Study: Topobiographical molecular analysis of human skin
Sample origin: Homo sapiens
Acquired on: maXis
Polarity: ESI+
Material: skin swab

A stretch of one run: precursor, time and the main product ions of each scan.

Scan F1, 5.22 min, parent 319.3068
M/Z,INTENSITY
109.100,13
165.165,9
215.154,9
227.058,9
245.073,17
255.202,9
282.278,95
283.280,22
300.288,100
301.286,14
302.293,11
316.319,13
317.171,13
317.322,48

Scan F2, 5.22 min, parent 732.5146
M/Z,INTENSITY
137.103,7
145.025,9
245.146,6
267.079,6
268.263,9
289.204,8
316.324,23
318.298,100
319.301,16
327.147,9
371.195,6
393.303,9
575.146,8
597.002,7

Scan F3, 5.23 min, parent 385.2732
M/Z,INTENSITY
126.076,16
127.084,10
151.040,9
155.080,22
175.107,12
179.035,9
185.090,100
186.091,15
193.125,9
203.102,91
204.103,10
365.227,11
369.233,17
383.367,15

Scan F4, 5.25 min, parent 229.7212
M/Z,INTENSITY
107.046,6
109.101,15
111.111,6
113.063,6
125.131,10
131.116,75
132.120,9
134.858,7
147.061,7
163.939,7
186.955,10
213.173,6
220.201,100
221.198,9

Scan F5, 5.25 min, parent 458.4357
M/Z,INTENSITY
282.279,100
283.281,25
369.346,85
370.348,19
458.430,42

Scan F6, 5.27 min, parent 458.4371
M/Z,INTENSITY
111.078,5
118.081,6
170.152,5
233.071,5
243.059,5
271.156,5
282.278,100
283.280,15
295.202,5
335.202,5
369.346,73
370.347,15
371.344,5
441.183,6

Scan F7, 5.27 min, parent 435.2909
M/Z,INTENSITY
121.040,70
135.081,100
156.110,34
167.097,46
213.077,36
221.109,39
249.178,41
298.267,36
304.698,38
331.083,43
367.130,41
390.260,36
417.273,43
420.334,41

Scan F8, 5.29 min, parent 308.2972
M/Z,INTENSITY
93.057,37
100.075,39
107.073,39
137.098,40
141.089,39
145.096,37
167.087,37
179.123,40
193.125,42
245.155,68
266.212,51
267.219,60
290.289,65
306.279,100

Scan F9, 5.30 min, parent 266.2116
M/Z,INTENSITY
102.091,13
122.057,7
131.080,6
139.110,6
149.123,6
163.110,5
175.143,4
204.042,5
220.872,5
221.188,11
221.233,7
236.083,8
266.208,100

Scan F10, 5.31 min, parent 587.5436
M/Z,INTENSITY
166.086,5
244.224,14
263.272,6
278.280,9
288.184,5
288.264,8
290.286,4
306.281,6
308.293,37
309.295,9
326.303,24
327.308,8
344.314,100
345.316,23

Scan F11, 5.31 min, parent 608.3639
M/Z,INTENSITY
123.045,9
266.217,9
363.216,9
364.243,10
365.135,100
365.177,9
365.228,12
366.136,38
366.296,39
367.133,15
367.305,8
378.215,8
471.305,8
605.380,14

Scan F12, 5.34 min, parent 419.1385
M/Z,INTENSITY
130.963,6
137.100,4
171.105,5
178.063,4
228.933,5
275.057,5
290.083,6
300.058,6
328.052,11
331.041,5
358.071,7
361.098,8
374.067,7
419.132,100

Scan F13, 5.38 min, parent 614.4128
M/Z,INTENSITY
252.268,4
253.273,6
264.267,9
282.278,100
283.282,21
300.288,96
301.291,21
302.292,5
403.285,5
599.409,5

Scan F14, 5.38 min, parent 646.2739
M/Z,INTENSITY
105.033,17
149.059,55
150.063,7
315.121,26
316.121,6
337.104,100

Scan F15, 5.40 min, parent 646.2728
M/Z,INTENSITY
105.034,4
149.059,38
150.063,6
315.122,17
332.148,5
337.104,100

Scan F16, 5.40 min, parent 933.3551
M/Z,INTENSITY
149.058,14
249.038,11
267.054,16
285.066,10
345.061,14
371.078,25
451.035,19
452.039,10
469.046,43
470.048,14
619.222,100
620.229,39
621.226,15
933.356,10

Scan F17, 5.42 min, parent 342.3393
M/Z,INTENSITY
105.032,40
141.064,15
142.047,12
163.074,71
164.075,15
262.254,13
263.235,31
264.235,21
280.262,100
281.266,32
298.275,15
322.268,28
323.118,16
323.277,13

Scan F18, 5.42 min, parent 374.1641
M/Z,INTENSITY
105.032,25
149.059,100
150.060,10
255.229,8
256.230,5
268.260,5
269.267,5

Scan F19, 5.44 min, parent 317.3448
M/Z,INTENSITY
105.032,12
149.059,100
150.062,11

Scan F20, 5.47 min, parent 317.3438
M/Z,INTENSITY
105.032,30
119.085,4
135.119,4
137.131,5
141.959,7
149.059,100
150.062,27
151.112,4
173.113,4
216.138,4
263.238,6
281.249,10

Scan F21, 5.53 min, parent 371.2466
M/Z,INTENSITY
105.034,8
107.085,27
125.093,21
127.111,28
171.098,30
189.111,24
194.104,9
207.141,15
227.125,22
268.262,43
269.268,18
354.281,9
356.249,8
371.241,100

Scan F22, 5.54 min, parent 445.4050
M/Z,INTENSITY
97.002,9
105.069,8
113.961,11
133.099,9
164.127,73
165.131,18
282.164,8
282.277,100
283.282,41
284.279,10
358.346,9
400.121,13
408.323,10
442.349,10

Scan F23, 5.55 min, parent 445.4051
M/Z,INTENSITY
102.092,15
158.957,7
164.127,100
282.278,62
283.283,9
382.162,5
417.092,4
443.371,4
445.399,74

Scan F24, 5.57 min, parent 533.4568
M/Z,INTENSITY
102.090,5
146.118,10
163.112,4
215.154,5
227.127,8
252.179,80
253.182,15
282.278,81
283.279,20
335.146,5
410.307,4
477.267,4
501.312,4
533.450,100

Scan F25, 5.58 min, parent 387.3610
M/Z,INTENSITY
115.089,6
136.916,8
254.242,18
282.275,36
283.280,7
284.275,5
305.105,8
323.117,8
341.127,26
342.131,10
343.134,6
359.137,8
370.324,6
387.357,100

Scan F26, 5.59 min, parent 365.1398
M/Z,INTENSITY
108.970,5
126.091,5
135.115,5
156.065,6
185.131,5
199.163,5
209.112,7
225.130,6
244.092,5
320.294,5
342.121,5
359.129,8
359.163,5
365.135,100

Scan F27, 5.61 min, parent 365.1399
M/Z,INTENSITY
121.061,7
123.111,9
199.172,11
200.175,8
203.089,7
213.167,7
232.074,8
247.208,7
255.234,7
319.225,7
331.218,7
347.227,12
363.151,7
365.135,100

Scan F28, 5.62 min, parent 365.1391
M/Z,INTENSITY
133.105,4
150.020,4
153.959,4
199.170,7
243.100,4
317.150,4
329.061,5
341.130,5
348.260,5
363.156,100
363.220,6
365.136,76

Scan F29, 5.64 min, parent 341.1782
M/Z,INTENSITY
105.034,13
115.052,7
133.062,29
135.080,27
161.096,10
163.074,29
164.075,11
173.094,25
191.105,100
192.108,16
240.231,9
325.143,18
326.144,11
341.177,16

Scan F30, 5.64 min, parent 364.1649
M/Z,INTENSITY
139.060,42
141.074,50
163.072,71
165.084,100
169.098,46
190.065,60
226.088,44
232.080,42
243.102,79
323.171,62
327.250,46
354.746,44
360.166,44
362.199,48
